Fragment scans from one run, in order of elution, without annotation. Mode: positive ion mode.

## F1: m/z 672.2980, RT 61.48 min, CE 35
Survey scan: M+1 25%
#m/z, интенсивность
216.1072, 3625
234.1315, 4602
241.2812, 771
247.0745, 659
275.2080, 2615
277.0990, 2296
300.3097, 891
318.2708, 1293
375.3978, 726
378.2894, 2479
403.2810, 5107
421.3027, 5186
653.8305, 3296
654.4906, 10000

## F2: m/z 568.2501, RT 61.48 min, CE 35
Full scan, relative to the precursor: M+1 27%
#m/z, интенсивность
274.0564, 301
403.2545, 572
406.2104, 416
421.2733, 10000
422.3140, 1451
439.1188, 2117
475.3307, 302
493.2781, 901
550.2592, 3091
551.2597, 590

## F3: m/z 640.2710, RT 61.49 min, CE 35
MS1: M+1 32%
#m/z, интенсивность
333.2661, 1918
407.3390, 1219
463.3858, 4294
476.2763, 4043
477.4077, 3203
481.2700, 8428
493.5492, 1819
494.3177, 3057
495.3669, 10000
513.3196, 7505
567.3730, 4424
610.3445, 1694
623.3094, 8193
624.3004, 5503

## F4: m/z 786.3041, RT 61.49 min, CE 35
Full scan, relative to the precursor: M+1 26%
#m/z, интенсивность
274.1795, 1384
279.2909, 1823
361.1599, 1072
362.1587, 748
379.1038, 10000
445.3219, 431
490.3102, 6250
508.2184, 7856
639.3109, 1335
656.5777, 417
657.3863, 8022
711.4144, 533
767.7595, 1135
768.3828, 3152

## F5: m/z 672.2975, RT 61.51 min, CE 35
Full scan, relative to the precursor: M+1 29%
#m/z, интенсивность
216.1222, 3838
234.1519, 4519
241.2753, 1010
275.2040, 3164
277.2735, 2451
318.1955, 1744
332.2368, 1049
378.2799, 3062
403.3255, 5576
421.2565, 6299
579.3173, 925
636.5154, 644
653.7812, 3511
654.4968, 10000

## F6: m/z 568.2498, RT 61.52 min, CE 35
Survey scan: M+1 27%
#m/z, интенсивность
318.2727, 305
403.3520, 424
406.3620, 384
421.2591, 10000
422.2709, 1143
439.0797, 1926
493.2740, 861
550.2827, 2930
551.3614, 362

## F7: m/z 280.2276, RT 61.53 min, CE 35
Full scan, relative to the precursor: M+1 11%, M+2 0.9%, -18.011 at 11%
#m/z, интенсивность
83.0828, 389
83.8938, 4875
94.9906, 497
96.9683, 377
109.0545, 606
123.0303, 734
179.0517, 1721
197.0586, 10000
262.2663, 1479

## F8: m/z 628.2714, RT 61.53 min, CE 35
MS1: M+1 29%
#m/z, интенсивность
463.2762, 2402
464.2903, 2244
481.2585, 10000
482.2950, 8462
499.2189, 5225
500.3016, 3579
553.3391, 1715
554.3323, 2087
610.3279, 306
611.3814, 419

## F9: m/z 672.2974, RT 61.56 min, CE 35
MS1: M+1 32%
#m/z, интенсивность
216.0186, 3547
234.1406, 4001
275.2103, 2644
277.2732, 2075
300.1989, 1060
318.2881, 1149
332.2475, 829
375.2274, 840
378.3074, 3003
403.3651, 4180
421.3069, 5791
636.3964, 676
653.6688, 2357
654.3521, 10000

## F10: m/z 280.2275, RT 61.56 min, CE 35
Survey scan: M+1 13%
#m/z, интенсивность
83.0804, 357
83.8695, 5059
94.9736, 558
96.9779, 349
109.0192, 699
122.9513, 748
179.1522, 1855
197.0767, 10000
262.2820, 1170

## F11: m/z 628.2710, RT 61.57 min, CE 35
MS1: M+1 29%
#m/z, интенсивность
463.2991, 2317
464.2904, 2355
481.3351, 10000
482.3453, 8013
499.2283, 5356
500.2225, 3481
553.3399, 1586
554.3510, 1824
610.2793, 304
611.3704, 370

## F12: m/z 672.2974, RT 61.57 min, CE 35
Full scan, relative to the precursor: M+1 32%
#m/z, интенсивность
216.0973, 4814
234.0662, 4380
235.0876, 845
275.1069, 2524
277.2040, 2030
318.3021, 1306
378.1796, 3005
379.2120, 1035
403.3232, 3870
404.3789, 1060
421.2689, 5859
422.2671, 1903
654.3651, 10000
655.3214, 4473

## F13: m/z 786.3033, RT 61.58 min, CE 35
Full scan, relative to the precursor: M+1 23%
#m/z, интенсивность
274.1876, 1833
279.2033, 1647
361.1723, 1276
362.3151, 600
379.2200, 8618
490.3137, 6733
508.1893, 10000
552.1793, 557
639.3507, 1927
656.8165, 3577
657.5085, 6035
711.4743, 652
767.5878, 975
768.4473, 5039

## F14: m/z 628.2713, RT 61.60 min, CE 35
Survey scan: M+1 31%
#m/z, интенсивность
463.2907, 3201
481.3086, 10000
499.2015, 4790
553.3109, 2056

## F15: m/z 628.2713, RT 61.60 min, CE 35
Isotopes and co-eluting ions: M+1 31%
#m/z, интенсивность
463.3007, 2593
464.3707, 908
481.3463, 10000
482.2964, 3123
499.2227, 5928
500.2982, 1340
553.2908, 1736
554.3320, 668

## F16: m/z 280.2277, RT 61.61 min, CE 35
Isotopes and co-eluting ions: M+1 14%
#m/z, интенсивность
83.8886, 5439
94.9042, 575
97.0067, 376
108.9364, 695
123.0275, 603
179.0831, 1698
197.1024, 10000
262.3023, 1256

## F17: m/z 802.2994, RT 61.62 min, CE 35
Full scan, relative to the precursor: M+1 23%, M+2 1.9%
#m/z, интенсивность
580.2869, 1113
597.5895, 336
598.3815, 586
654.5627, 1396
655.3282, 10000
671.2518, 315
672.4005, 1659
673.2914, 5522
727.2861, 1184
784.3115, 963

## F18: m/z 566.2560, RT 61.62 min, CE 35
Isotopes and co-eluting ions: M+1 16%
#m/z, интенсивность
271.1218, 2395
272.1324, 826
367.2333, 734
385.1603, 1215
401.3777, 559
419.2205, 10000
433.1369, 1381
434.0427, 492
436.4958, 1398
437.2292, 1948
491.2975, 1407
547.3804, 2253
548.3152, 7632
549.3448, 1401

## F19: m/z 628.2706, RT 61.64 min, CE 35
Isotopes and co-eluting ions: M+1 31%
#m/z, интенсивность
463.2926, 3247
481.2695, 10000
482.2659, 300
499.1794, 5054
553.2899, 1925

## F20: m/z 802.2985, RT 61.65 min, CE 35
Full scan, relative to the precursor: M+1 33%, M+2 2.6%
#m/z, интенсивность
580.2172, 1160
598.2110, 446
655.2919, 10000
672.4930, 1218
673.2812, 3965
727.2061, 1060
784.4531, 595

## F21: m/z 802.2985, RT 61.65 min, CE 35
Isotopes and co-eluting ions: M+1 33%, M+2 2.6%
#m/z, интенсивность
580.2597, 901
581.3655, 332
598.2484, 468
655.3500, 10000
656.3360, 2446
673.2448, 4998
674.3849, 1072
727.2739, 1033
784.3242, 623

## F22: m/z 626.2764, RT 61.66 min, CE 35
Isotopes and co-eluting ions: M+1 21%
#m/z, интенсивность
461.2603, 2795
479.2464, 10000
480.1266, 309
497.2327, 4773
551.4251, 2236
608.3799, 509

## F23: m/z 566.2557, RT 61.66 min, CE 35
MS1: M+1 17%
#m/z, интенсивность
271.0884, 2769
272.1932, 711
367.2164, 927
385.2214, 1357
386.3129, 720
404.3322, 844
419.2315, 8804
433.1282, 1356
436.5248, 1479
437.3748, 1743
491.2971, 1888
547.3912, 2732
548.3262, 10000
549.3542, 1501

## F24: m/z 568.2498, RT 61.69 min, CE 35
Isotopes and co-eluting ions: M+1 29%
#m/z, интенсивность
180.9778, 790
235.0486, 493
274.1317, 807
275.1879, 779
277.2233, 948
318.2130, 1164
403.2712, 2247
406.2884, 1681
421.2274, 9961
439.2125, 1388
475.3404, 1405
493.3133, 807
522.2380, 387
550.2379, 10000

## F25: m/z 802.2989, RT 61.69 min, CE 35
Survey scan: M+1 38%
#m/z, интенсивность
580.2444, 1080
598.3594, 394
655.2894, 10000
672.5591, 672
673.2933, 3555
727.1942, 898
784.3978, 518

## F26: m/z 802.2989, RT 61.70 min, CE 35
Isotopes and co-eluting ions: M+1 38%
#m/z, интенсивность
580.2946, 909
598.3264, 363
655.3423, 10000
656.3622, 1702
673.2846, 4854
674.3143, 778
727.3027, 982
784.3356, 555

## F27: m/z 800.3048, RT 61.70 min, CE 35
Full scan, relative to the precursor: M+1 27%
#m/z, интенсивность
578.3062, 1063
596.3077, 643
653.3238, 10000
670.7731, 770
671.4267, 4331
725.3320, 1002
782.2726, 646

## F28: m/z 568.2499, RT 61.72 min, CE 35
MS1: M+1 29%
#m/z, интенсивность
181.0986, 912
235.0480, 605
274.1281, 662
275.2472, 910
277.1260, 1118
318.2123, 1026
403.2634, 2603
406.2610, 1805
421.2538, 4917
439.1386, 646
475.3661, 1567
493.3289, 482
506.4365, 414
550.2426, 10000

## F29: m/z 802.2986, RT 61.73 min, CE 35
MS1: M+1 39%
#m/z, интенсивность
580.3239, 897
598.2899, 433
655.3349, 10000
656.3474, 1425
673.2927, 5015
674.3624, 578
727.2678, 1045
784.3214, 522

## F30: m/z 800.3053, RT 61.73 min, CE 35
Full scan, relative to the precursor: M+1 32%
#m/z, интенсивность
578.2598, 1088
596.3542, 610
653.3217, 10000
671.2531, 5513
725.3039, 1150
782.3129, 723

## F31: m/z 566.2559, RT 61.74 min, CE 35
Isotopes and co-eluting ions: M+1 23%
#m/z, интенсивность
271.1526, 630
275.1727, 701
316.2810, 665
385.1816, 665
386.3186, 699
401.2833, 1833
404.2794, 1149
419.2673, 3333
436.4586, 670
437.2600, 1134
473.3257, 1075
491.2502, 1094
548.2554, 10000
549.3135, 734

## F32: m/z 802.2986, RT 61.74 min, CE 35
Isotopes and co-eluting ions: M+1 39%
#m/z, интенсивность
581.3276, 1067
582.2902, 370
599.3150, 432
655.5097, 3118
656.3760, 10000
657.3293, 3674
673.4605, 1525
674.3170, 5112
675.3763, 1715
728.1871, 1243
729.3560, 514
785.3412, 776
786.4057, 440

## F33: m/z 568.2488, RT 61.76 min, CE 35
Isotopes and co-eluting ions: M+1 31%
#m/z, интенсивность
180.9730, 864
217.0267, 389
235.1551, 424
274.1321, 725
275.1648, 1022
277.2029, 962
318.3600, 1115
403.2714, 2454
406.2846, 1908
421.2254, 3181
439.1513, 422
475.3210, 1461
506.4351, 400
550.2532, 10000

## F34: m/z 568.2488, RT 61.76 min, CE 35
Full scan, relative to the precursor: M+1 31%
#m/z, интенсивность
275.1475, 594
276.1649, 539
277.2011, 590
319.2335, 654
320.2626, 564
404.2468, 717
405.2411, 1614
408.3780, 1158
421.2449, 553
422.3214, 1237
423.2743, 1841
477.3055, 1116
551.3940, 1843
552.2902, 10000

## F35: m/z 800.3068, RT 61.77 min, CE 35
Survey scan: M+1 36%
#m/z, интенсивность
578.2492, 1158
596.2652, 608
653.3135, 10000
671.2850, 5234
725.4077, 968
782.3493, 641

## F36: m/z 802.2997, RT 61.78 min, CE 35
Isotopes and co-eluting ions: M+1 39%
#m/z, интенсивность
580.2354, 461
581.2979, 983
582.3542, 772
599.3231, 520
655.4991, 3428
656.3994, 10000
657.3226, 8638
673.3261, 1335
674.2897, 5640
675.2783, 3809
728.2790, 1113
729.3190, 1110
785.4056, 760
786.3784, 936

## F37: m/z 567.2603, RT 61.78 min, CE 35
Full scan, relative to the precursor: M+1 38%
#m/z, интенсивность
233.1339, 807
256.1789, 1070
343.9084, 1154
386.2839, 1688
390.4741, 726
398.0235, 1070
437.5110, 2068
460.1586, 1110
486.0300, 896
521.5220, 809
538.5457, 1242
548.3652, 10000
549.5568, 3911
550.4412, 1069

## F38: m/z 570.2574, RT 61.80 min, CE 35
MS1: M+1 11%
#m/z, интенсивность
180.9876, 803
275.2393, 731
276.1889, 585
404.2779, 1022
405.2485, 1538
406.3582, 605
407.2567, 791
408.2402, 1318
421.4384, 745
422.2578, 964
423.2736, 1636
477.4043, 1227
551.4413, 2629
552.3041, 10000

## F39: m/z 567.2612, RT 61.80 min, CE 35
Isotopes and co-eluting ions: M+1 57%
#m/z, интенсивность
187.0144, 7563
256.2552, 3267
276.1750, 3657
437.2823, 10000
444.1599, 3652
506.3616, 5610
549.5161, 8989

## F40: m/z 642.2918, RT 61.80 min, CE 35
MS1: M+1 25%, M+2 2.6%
#m/z, интенсивность
333.3257, 641
463.2803, 2732
477.2714, 697
481.2755, 1897
495.2659, 10000
513.2004, 4177
567.2914, 2747
610.3843, 506
624.4651, 693

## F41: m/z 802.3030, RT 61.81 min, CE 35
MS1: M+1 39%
#m/z, интенсивность
580.3082, 443
581.2778, 1027
582.2801, 1086
600.3279, 674
655.5345, 3762
656.3893, 9282
657.3766, 10000
673.2787, 1129
674.4279, 5742
675.3312, 5098
728.2904, 1158
729.3997, 1383
785.3813, 575
786.4024, 1076

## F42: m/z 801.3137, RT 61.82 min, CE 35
#m/z, интенсивность
578.3150, 968
596.2686, 643
653.3465, 10000
654.3417, 2046
671.3088, 6030
672.3198, 958
725.2724, 1106
782.3096, 609

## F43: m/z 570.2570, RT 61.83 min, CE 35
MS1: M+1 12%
#m/z, интенсивность
180.9888, 709
275.2478, 625
277.1501, 663
404.3893, 1245
405.2859, 1344
406.2689, 731
407.3579, 873
408.2830, 1159
421.2369, 769
422.2380, 1309
423.2715, 1903
477.2563, 1592
551.4318, 3284
552.3118, 10000

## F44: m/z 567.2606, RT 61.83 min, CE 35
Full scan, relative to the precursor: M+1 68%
#m/z, интенсивность
273.1718, 3857
375.0667, 5220
388.3763, 4827
447.5056, 3833
463.3115, 3191
494.7095, 5166
506.5613, 4558
548.5469, 10000

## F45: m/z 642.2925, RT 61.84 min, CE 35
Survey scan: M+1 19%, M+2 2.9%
#m/z, интенсивность
333.2785, 714
463.2983, 2830
477.2612, 688
481.3690, 1769
495.2512, 10000
513.3399, 3926
567.4255, 2578
610.3720, 468
624.3810, 609

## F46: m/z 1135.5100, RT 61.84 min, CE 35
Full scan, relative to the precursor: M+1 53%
#m/z, интенсивность
522.1110, 8999
548.1475, 6426
566.1364, 10000
566.9175, 7891
569.2832, 9082
1062.7946, 4795
1091.4016, 8657
1116.5479, 7871

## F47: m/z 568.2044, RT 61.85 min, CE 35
#m/z, интенсивность
181.0543, 807
235.1328, 548
241.2023, 377
274.0876, 661
275.1457, 897
277.1605, 1008
318.2321, 1089
403.3071, 2212
406.2964, 1761
421.2132, 2644
439.2318, 413
475.3685, 1646
506.4315, 376
550.2580, 10000

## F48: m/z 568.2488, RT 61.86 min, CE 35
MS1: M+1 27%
#m/z, интенсивность
181.0263, 744
235.0915, 375
274.1016, 558
275.1303, 784
277.2996, 702
318.2648, 832
403.3227, 2024
406.2596, 1498
421.2285, 2195
439.1357, 426
475.3284, 1176
532.3528, 325
550.2677, 10000
551.3237, 510

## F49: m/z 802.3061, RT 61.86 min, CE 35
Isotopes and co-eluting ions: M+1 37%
#m/z, интенсивность
580.3107, 980
598.2986, 513
655.3624, 10000
656.3436, 1418
673.2722, 5537
674.2864, 673
727.2938, 1062
784.3069, 569

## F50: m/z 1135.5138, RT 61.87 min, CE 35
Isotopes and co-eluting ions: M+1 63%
#m/z, интенсивность
548.3832, 3384
567.8932, 9253
569.1200, 3799
585.6000, 6304
657.1902, 6694
696.9871, 5815
775.3143, 6006
887.5979, 6230
988.6725, 5508
1116.8845, 10000

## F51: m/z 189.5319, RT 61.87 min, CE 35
#m/z, интенсивность
68.7582, 1169
119.9289, 1169
129.0469, 3972
133.9112, 1545
144.0185, 1294
144.9291, 2539
146.9740, 10000
148.0865, 3054
149.1568, 2040
153.0775, 2554
153.9933, 1215
161.0546, 5107
171.1064, 2166
172.0551, 4460

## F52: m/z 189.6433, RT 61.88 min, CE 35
#m/z, интенсивность
68.9682, 3245
110.8976, 1630
126.9243, 2815
128.9749, 6060
130.1071, 3379
133.7920, 2302
146.9647, 10000
160.9958, 2566
171.0984, 3491
172.1466, 5645
179.7587, 842
187.1095, 2417

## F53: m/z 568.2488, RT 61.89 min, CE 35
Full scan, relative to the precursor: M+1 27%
#m/z, интенсивность
180.9808, 765
235.1075, 370
241.1837, 306
274.1323, 588
275.1633, 765
277.2652, 739
318.2218, 805
403.2892, 2029
406.2578, 1500
421.2466, 2219
439.2096, 367
475.3400, 1206
522.2917, 326
550.2745, 10000

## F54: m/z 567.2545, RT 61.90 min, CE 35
#m/z, интенсивность
179.0646, 7534
420.2607, 6074
504.4393, 8037
538.3434, 10000
548.4494, 8706

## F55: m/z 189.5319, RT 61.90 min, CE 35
#m/z, интенсивность
68.8708, 730
110.9776, 1225
119.1262, 4146
129.0048, 5752
133.0592, 1324
144.7613, 1721
147.1670, 10000
153.9893, 1831
160.9978, 929
166.1161, 1621
171.1572, 7266
172.0425, 2935
173.9313, 1324

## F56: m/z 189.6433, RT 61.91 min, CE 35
#m/z, интенсивность
110.8411, 1769
116.8315, 1309
118.9217, 2952
128.9764, 8979
133.0580, 3420
143.1357, 1882
143.9939, 3066
145.0779, 1552
146.9332, 10000
152.7839, 2603
154.0061, 2242
171.0540, 7119
171.9309, 2954
174.2086, 2722

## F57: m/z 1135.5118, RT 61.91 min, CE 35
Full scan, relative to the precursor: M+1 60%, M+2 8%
#m/z, интенсивность
525.2464, 7568
861.3481, 10000

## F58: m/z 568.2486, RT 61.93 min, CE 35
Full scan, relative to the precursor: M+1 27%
#m/z, интенсивность
181.0347, 663
235.1755, 366
274.1218, 573
275.1596, 650
277.2713, 744
318.2502, 930
403.2701, 1780
406.2361, 1456
421.3415, 1960
439.0629, 401
475.3051, 1182
550.3005, 10000
551.2776, 579

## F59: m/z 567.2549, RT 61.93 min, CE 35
#m/z, интенсивность
228.3794, 10000
548.6585, 8125

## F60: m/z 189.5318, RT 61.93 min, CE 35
#m/z, интенсивность
111.0258, 2554
120.0086, 3169
129.0173, 4089
130.9307, 3782
154.1312, 2571
167.1408, 2861
171.1937, 10000
171.9790, 3169
172.8014, 2542

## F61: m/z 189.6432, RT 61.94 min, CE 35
#m/z, интенсивность
81.2394, 2164
107.1814, 3428
120.0895, 1749
128.9670, 9360
142.9832, 3215
143.9064, 2377
145.0277, 1956
147.0459, 9751
152.6571, 2377
162.0203, 1958
166.6545, 4055
170.9499, 8320
171.9305, 10000
187.0506, 2576

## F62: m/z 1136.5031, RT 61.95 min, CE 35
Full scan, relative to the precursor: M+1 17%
#m/z, интенсивность
550.2311, 1069
568.2346, 10000
827.5225, 318
1117.3118, 610

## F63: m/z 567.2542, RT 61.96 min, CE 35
#m/z, интенсивность
419.2617, 6885
420.0580, 6348
503.5773, 10000
548.0363, 5830

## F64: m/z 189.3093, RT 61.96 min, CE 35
#m/z, интенсивность
104.9653, 1794
106.9679, 1476
129.0284, 8569
141.2955, 1481
143.0168, 1967
145.1510, 3755
147.0541, 10000
152.9698, 9541
161.1218, 5020
171.0432, 2279
171.9816, 6665
186.6409, 2129

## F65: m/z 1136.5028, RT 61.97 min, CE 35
#m/z, интенсивность
475.3115, 384
550.3590, 941
567.6481, 798
568.2781, 10000

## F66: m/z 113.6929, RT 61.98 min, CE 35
#m/z, интенсивность
95.0581, 10000

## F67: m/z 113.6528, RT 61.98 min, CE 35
#m/z, интенсивность
66.8504, 1411
94.9412, 10000
101.4541, 1409

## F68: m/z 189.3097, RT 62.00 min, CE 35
#m/z, интенсивность
73.8632, 1536
94.9621, 1532
111.1266, 1909
129.0462, 8750
129.8140, 3813
132.1323, 1656
133.0526, 2688
146.9557, 10000
148.9387, 1663
152.9285, 1411
154.1602, 2051
166.4875, 1788
171.0224, 4709
172.0715, 4443

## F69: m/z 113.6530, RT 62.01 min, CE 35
#m/z, интенсивность
72.8242, 10000
94.8524, 9106

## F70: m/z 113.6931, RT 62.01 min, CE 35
#m/z, интенсивность
66.9249, 5337
92.7930, 10000

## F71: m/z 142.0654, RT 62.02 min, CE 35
#m/z, интенсивность
97.7823, 10000
101.0628, 859

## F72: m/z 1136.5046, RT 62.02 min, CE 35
#m/z, интенсивность
360.3698, 311
403.2613, 560
438.8769, 311
493.4905, 500
550.2291, 1588
567.6688, 906
568.3066, 10000
1006.4692, 525
1016.8789, 409
1117.3755, 312

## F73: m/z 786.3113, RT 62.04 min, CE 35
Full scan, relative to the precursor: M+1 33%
#m/z, интенсивность
274.2182, 539
279.1758, 446
379.1580, 2051
490.2598, 1407
508.2881, 1575
513.3253, 367
527.3041, 1743
582.4155, 525
639.4330, 523
657.2364, 10000
711.4451, 396
768.3548, 1432

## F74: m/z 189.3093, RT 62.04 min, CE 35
#m/z, интенсивность
80.9488, 2048
119.0247, 1282
128.8665, 3069
147.0359, 4697
147.9122, 1044
159.0764, 1407
161.2696, 1658
162.1303, 1152
171.1327, 10000
172.0494, 7720
174.0341, 1154
175.2653, 904
177.3318, 1295

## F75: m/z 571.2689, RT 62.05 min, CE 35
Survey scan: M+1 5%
#m/z, интенсивность
275.1998, 524
276.1273, 649
404.3896, 1121
405.2599, 1466
406.2892, 775
408.2831, 1068
421.2576, 518
422.2269, 869
423.2401, 1997
441.2908, 892
477.3873, 1046
551.6205, 1284
552.2995, 10000
553.3465, 3733

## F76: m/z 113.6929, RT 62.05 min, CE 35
#m/z, интенсивность
57.9155, 8086
85.8569, 10000
94.6807, 7822

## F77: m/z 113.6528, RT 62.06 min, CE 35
#m/z, интенсивность
69.1973, 3933
70.9142, 10000
85.2463, 5762
92.3524, 4800
94.8729, 3506

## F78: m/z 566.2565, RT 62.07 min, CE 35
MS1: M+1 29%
#m/z, интенсивность
179.0355, 895
232.9861, 720
273.1304, 1052
275.2209, 872
316.2245, 1035
401.2018, 2495
404.3493, 1854
419.2357, 2805
437.0933, 845
473.3525, 1312
491.2685, 604
504.2833, 558
520.2668, 511
548.3661, 10000

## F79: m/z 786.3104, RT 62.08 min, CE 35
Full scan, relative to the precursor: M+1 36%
#m/z, интенсивность
274.2041, 572
279.2808, 596
361.1523, 395
379.1602, 2427
490.2426, 1753
508.2515, 2048
513.4208, 411
527.3518, 1653
582.2963, 548
639.4125, 652
656.5961, 1561
657.3254, 10000
711.3960, 543
768.3555, 1503

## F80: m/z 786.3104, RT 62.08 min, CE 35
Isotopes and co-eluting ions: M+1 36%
#m/z, интенсивность
274.1638, 582
279.2173, 427
379.2079, 2479
490.2811, 1584
508.2842, 2157
509.2908, 342
513.4551, 347
527.3425, 1689
582.3298, 518
639.3674, 497
657.2961, 10000
658.3110, 785
711.2925, 484
768.3378, 1523

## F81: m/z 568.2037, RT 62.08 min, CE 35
#m/z, интенсивность
181.0028, 825
217.0524, 366
235.1811, 524
274.1379, 693
275.2115, 1041
277.2856, 959
318.2320, 1077
403.2755, 2549
406.2999, 1949
421.1855, 2629
475.3604, 1582
506.3885, 365
532.3251, 398
550.2377, 10000

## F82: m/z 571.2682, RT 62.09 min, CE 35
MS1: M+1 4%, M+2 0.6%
#m/z, интенсивность
276.2176, 793
404.3392, 715
405.3845, 626
406.3644, 1163
409.2389, 803
422.3726, 774
423.2494, 1032
424.3395, 1473
441.2300, 941
442.3704, 1582
478.3450, 1017
551.4942, 841
552.3400, 1233
553.3890, 10000

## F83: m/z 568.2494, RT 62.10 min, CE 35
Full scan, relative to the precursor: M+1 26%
#m/z, интенсивность
180.9946, 863
235.1826, 551
241.2643, 382
274.0775, 728
275.2101, 989
277.2299, 926
318.2181, 1066
403.2634, 2583
406.2656, 1920
421.2302, 2683
475.3199, 1749
506.3893, 460
532.2342, 432
550.2421, 10000

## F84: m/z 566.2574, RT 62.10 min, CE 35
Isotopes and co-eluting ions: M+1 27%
#m/z, интенсивность
179.0020, 571
233.0425, 567
273.1628, 842
274.0775, 652
275.2354, 786
316.2687, 1064
401.2603, 2390
404.3662, 1862
419.2494, 3235
437.2407, 665
473.3807, 1605
491.2877, 443
504.4277, 514
548.2714, 10000

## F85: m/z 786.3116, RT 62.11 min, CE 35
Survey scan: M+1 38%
#m/z, интенсивность
274.2494, 613
279.3366, 469
361.1058, 343
379.2561, 2559
490.2659, 1686
508.2174, 2126
513.3285, 411
527.3270, 1696
582.3641, 603
639.4340, 615
656.5950, 1404
657.3120, 10000
711.4739, 400
768.3058, 1780

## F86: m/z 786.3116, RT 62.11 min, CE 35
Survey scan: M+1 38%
#m/z, интенсивность
274.1469, 559
279.2673, 499
379.2090, 2397
490.2695, 1646
508.2751, 2197
509.2836, 367
527.3661, 1544
582.3098, 497
639.3583, 497
657.3154, 10000
658.3032, 923
711.3027, 505
768.3600, 1569
769.4130, 363

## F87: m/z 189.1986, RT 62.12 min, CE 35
#m/z, интенсивность
98.9694, 1145
105.0000, 707
111.0183, 1012
129.0177, 8291
130.0377, 790
133.0827, 573
142.8220, 1187
146.9327, 5767
153.2155, 658
160.9865, 2369
168.7441, 1185
171.0721, 10000
172.1331, 1493
179.9666, 702

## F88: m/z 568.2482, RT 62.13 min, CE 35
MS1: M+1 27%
#m/z, интенсивность
181.0858, 791
235.1488, 536
274.0735, 662
275.2212, 1019
277.2117, 966
318.2514, 1125
403.2576, 2539
406.2440, 1732
421.2515, 2644
439.1312, 480
475.3485, 1580
522.3039, 395
532.2883, 393
550.2568, 10000

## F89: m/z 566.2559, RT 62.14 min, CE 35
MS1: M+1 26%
#m/z, интенсивность
178.9817, 660
233.1327, 717
273.1522, 768
274.0588, 455
275.2265, 773
316.2971, 907
401.2194, 2084
404.3062, 1740
419.3505, 2854
437.0687, 695
473.3437, 1454
491.3297, 839
504.4224, 445
548.2896, 10000

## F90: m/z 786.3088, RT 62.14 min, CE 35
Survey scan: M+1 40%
#m/z, интенсивность
274.2241, 613
279.2120, 403
379.2048, 2502
490.3093, 1663
508.2444, 2273
509.2665, 377
527.3452, 1571
582.2913, 454
639.3876, 512
657.2418, 10000
658.4308, 1068
711.2846, 538
768.3478, 1451
769.4355, 392

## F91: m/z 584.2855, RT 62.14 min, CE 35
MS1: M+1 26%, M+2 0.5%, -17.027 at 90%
#m/z, интенсивность
310.1579, 1095
326.1084, 1407
347.0524, 1050
365.2505, 1989
405.3210, 1365
419.3074, 1244
437.2627, 3521
455.2148, 4683
476.2672, 10000
491.2731, 1036
509.4270, 2981
552.3450, 5459
565.3583, 1489
566.3661, 6382

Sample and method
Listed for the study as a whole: Petroselinum crispum, blank sample
Acquired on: LTQ-FT (Thermo Fisher Scientific)
This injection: organism: Petroselinum crispum; cultivar: Paramount; tissue: root
Data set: LC-MS analysis of parsley
